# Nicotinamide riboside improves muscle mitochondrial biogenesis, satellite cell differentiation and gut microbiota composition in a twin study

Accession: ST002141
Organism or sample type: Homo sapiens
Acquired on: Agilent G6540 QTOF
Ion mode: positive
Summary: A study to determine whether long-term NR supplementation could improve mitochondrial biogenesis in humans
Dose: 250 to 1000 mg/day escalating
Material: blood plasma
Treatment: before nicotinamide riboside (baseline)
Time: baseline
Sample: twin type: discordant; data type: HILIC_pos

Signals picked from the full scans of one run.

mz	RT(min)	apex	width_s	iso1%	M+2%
239.082	3.54	4.9e2	7	-	-
283.008	3.56	1.5e3	5	-	-
189.057	3.56	1.4e3	6	-	-
275.736	3.56	1.4e3	4	-	-
364.142	3.56	1.3e3	7	-	-
496.340	3.56	1.2e3	15	35	-
312.155	3.56	1.0e3	7	-	-
349.948	3.56	9.1e2	3	-	-
273.738	3.56	8.4e2	7	-	-
547.399	3.56	7.9e2	10	-	-
146.081	3.56	7.5e2	5	-	-
184.046	3.56	7.5e2	6	-	-
615.090	3.56	7.5e2	3	-	-
277.732	3.56	6.8e2	9	-	-
227.032	3.56	6.3e2	9	-	-
334.308	3.56	6.2e2	17	-	-
466.581	3.56	5.8e2	8	-	-
992.097	3.56	5.4e2	5	-	-
142.096	3.56	5.2e2	4	-	-
263.096	3.56	5.1e2	8	-	-
207.069	3.56	5.0e2	9	-	-
281.246	3.56	4.6e2	11	-	-
409.181	3.56	4.1e2	6	-	-
1010.068	3.56	4.1e2	4	-	-
285.005	3.57	1.5e3	4	-	-
243.134	3.57	9.6e2	11	-	-
290.903	3.57	8.9e2	4	-	-
266.105	3.57	7.4e2	10	-	-
244.786	3.57	7.0e2	15	-	-
435.179	3.57	6.9e2	10	-	-
394.649	3.57	6.6e2	11	-	-
544.510	3.57	6.2e2	10	-	-
61.039	3.57	6.1e2	6	-	-
234.220	3.57	5.8e2	9	-	-
504.208	3.57	5.8e2	6	-	-
602.464	3.57	5.8e2	5	-	-
191.999	3.57	5.6e2	6	-	-
520.338	3.57	5.6e2	16	-	-
131.162	3.57	5.5e2	7	-	-
297.242	3.57	5.1e2	10	-	-
470.574	3.57	5.0e2	12	-	-
432.179	3.57	4.9e2	10	-	-
347.954	3.57	4.5e2	4	-	-
309.297	3.57	4.5e2	5	-	-
994.098	3.57	4.4e2	4	-	-
351.945	3.57	4.2e2	2	-	-
782.568	3.57	4.1e2	7	-	-
320.716	3.58	9.8e2	12	-	-
258.101	3.58	8.7e2	5	-	-
290.104	3.58	8.3e2	6	-	-
396.647	3.58	7.9e2	7	-	-
199.130	3.58	7.8e2	7	-	-
675.675	3.58	7.1e2	7	49	-
265.113	3.58	6.3e2	3	-	-
101.059	3.58	5.8e2	11	-	-
322.713	3.58	5.7e2	12	-	-
223.216	3.58	4.6e2	22	-	-
281.001	3.58	4.5e2	9	-	-
262.070	3.58	4.4e2	4	-	-
376.298	3.59	1.6e3	9	-	-
122.081	3.59	1.4e3	12	-	-
122.095	3.59	1.2e3	11	-	-
212.142	3.59	1.1e3	7	-	-
276.195	3.59	1.1e3	11	-	-
469.392	3.59	9.1e2	22	-	-
279.029	3.59	6.5e2	9	-	-
428.336	3.59	6.0e2	15	-	-
234.223	3.59	5.8e2	12	-	-
525.133	3.59	5.8e2	4	-	-
472.577	3.59	5.7e2	13	-	-
506.216	3.59	5.2e2	8	-	-
542.512	3.59	4.2e2	6	-	-
546.508	3.59	4.2e2	11	-	-
408.179	3.60	9.9e2	8	-	-
262.163	3.60	7.3e2	7	-	-
285.298	3.60	6.8e2	13	-	-
242.223	3.60	6.5e2	5	-	-
246.784	3.60	6.4e2	15	-	-
145.097	3.60	4.7e2	7	-	-
229.198	3.60	4.2e2	9	-	-
794.789	3.60	4.1e2	12	-	-
251.184	3.60	4.1e2	9	-	-
196.023	3.61	1.3e3	8	-	-
402.096	3.61	7.9e2	9	-	-
114.055	3.61	7.7e2	6	-	-
244.789	3.61	6.6e2	6	-	-
305.046	3.61	6.2e2	9	-	-
446.136	3.61	5.2e2	6	-	-
819.709	3.61	4.9e2	7	-	-
213.196	3.61	4.5e2	17	-	-
304.060	3.61	4.2e2	4	-	-
244.191	3.62	1.4e3	9	-	-
59.060	3.62	5.9e2	7	-	-
323.053	3.62	5.0e2	5	-	-
172.096	3.62	4.8e2	7	-	-
796.783	3.62	4.6e2	9	-	-
366.374	3.62	4.4e2	10	-	-
266.223	3.63	7.3e2	10	-	-
746.564	3.63	4.6e2	8	-	-
322.285	3.64	8.2e2	8	-	-
